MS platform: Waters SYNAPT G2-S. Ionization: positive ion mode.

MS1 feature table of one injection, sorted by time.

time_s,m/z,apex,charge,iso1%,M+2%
782,494.3213,8.6e3,-,-,-
782,133.0859,6.2e3,-,-,-
782,177.1117,5.4e3,-,-,-
782,652.4091,5.3e3,-,-,-
782,203.1789,4.7e3,-,-,-
782,221.1382,4.1e3,-,-,-
782,640.2888,2.5e3,-,-,-
787,279.2309,3.3e3,-,-,-
787,580.4305,2.6e3,-,-,-
790,243.2097,2.5e3,-,-,-
795,838.5568,4.5e3,-,-,-
795,743.4571,4.2e3,-,-,-
795,550.4288,3.3e3,-,-,-
795,660.4160,3.2e3,-,-,-
795,814.5577,3.2e3,-,-,-
799,761.4488,5.2e3,-,-,-
799,802.4747,5.1e3,1,50,-
799,797.5469,5.1e3,-,-,-
799,842.5819,2.9e3,-,-,-
799,283.2040,2.5e3,-,-,-
799,283.2625,2.4e3,-,-,-
799,818.5909,2.1e3,-,-,-
804,293.2253,8.8e3,-,-,-
804,788.5060,8.4e3,-,-,-
804,492.3617,8.2e3,-,-,-
804,461.8344,6.6e3,-,-,-
804,689.5566,2.5e3,-,-,-
808,570.4546,8.9e3,1,37,-
808,839.5607,7.1e3,1,62,-
808,773.5409,2.9e3,-,-,-
812,526.4284,9.3e3,-,-,-
812,814.5181,9.1e3,-,-,-
817,503.2512,9.7e3,-,-,-
817,824.5552,9.0e3,-,-,-
817,808.1760,4.4e3,3,149,-
817,797.5303,4.1e3,-,-,-
817,807.2023,2.7e3,-,-,-
820,807.2393,5.3e3,-,-,-
820,807.9288,5.1e3,2,51,-
820,311.2564,4.4e3,-,-,-
820,807.7609,4.1e3,3,98,-
820,808.0785,4.0e3,1,63,-
820,807.8656,3.7e3,3,123,-
820,808.3185,2.9e3,-,-,-
820,808.1401,2.8e3,3,130,-
820,848.2663,2.8e3,-,-,-
820,807.2818,2.3e3,-,-,-
820,806.0784,2.0e3,-,-,-
826,171.1166,9.9e3,-,-,-
826,119.0857,9.3e3,-,-,-
826,185.1324,8.1e3,-,-,-
826,133.1013,6.7e3,-,-,-
826,480.3791,5.8e3,-,-,-
826,128.0623,5.6e3,-,-,-
826,806.9593,4.6e3,-,-,-
826,832.5347,4.6e3,-,-,-
826,808.2620,3.6e3,2,72,-
826,808.1233,2.9e3,3,109,-
826,807.3220,2.7e3,-,-,-
826,808.3927,2.7e3,-,-,-
826,806.4320,1.9e3,-,-,-
829,671.4976,1.0e4,1,54,-
829,343.1301,9.6e3,-,-,-
829,686.4339,8.9e3,-,-,-
829,829.4878,8.7e3,-,-,-
829,797.5001,8.5e3,-,-,-
829,811.4622,7.7e3,-,-,-
829,807.8149,6.0e3,-,-,-
829,575.2412,5.0e3,-,-,-
829,822.5132,4.7e3,-,-,-
829,808.0316,3.9e3,3,94,-
829,808.0597,3.7e3,-,-,-
829,808.2804,3.7e3,-,-,-
829,702.5052,3.7e3,-,-,-
829,773.5830,3.4e3,-,-,-
829,807.0043,3.0e3,3,160,-
829,807.4305,3.0e3,3,162,-
829,806.9191,2.9e3,-,-,-
829,807.0262,2.1e3,-,-,-
829,807.0799,1.8e3,-,-,-
834,807.9671,5.8e3,3,77,-
834,807.2275,4.4e3,2,53,-
834,807.0396,3.0e3,3,78,-
834,807.9940,3.0e3,3,92,-
834,807.9147,2.8e3,-,-,-
834,834.4832,2.6e3,-,-,-
838,828.4742,8.9e3,-,-,-
838,627.2899,6.2e3,-,-,-
838,355.0687,4.5e3,-,-,-
838,344.2608,4.0e3,-,-,-
838,806.4603,3.9e3,-,-,-
838,808.4961,3.6e3,-,-,-
838,825.5791,3.2e3,-,-,-
838,834.5302,3.1e3,-,-,-
838,802.4700,3.0e3,-,-,-
842,738.5041,9.8e3,-,-,-
842,807.4780,5.3e3,-,-,-
842,641.2654,4.3e3,1,44,-
842,807.3534,3.4e3,-,-,-
842,842.5923,2.3e3,-,-,-
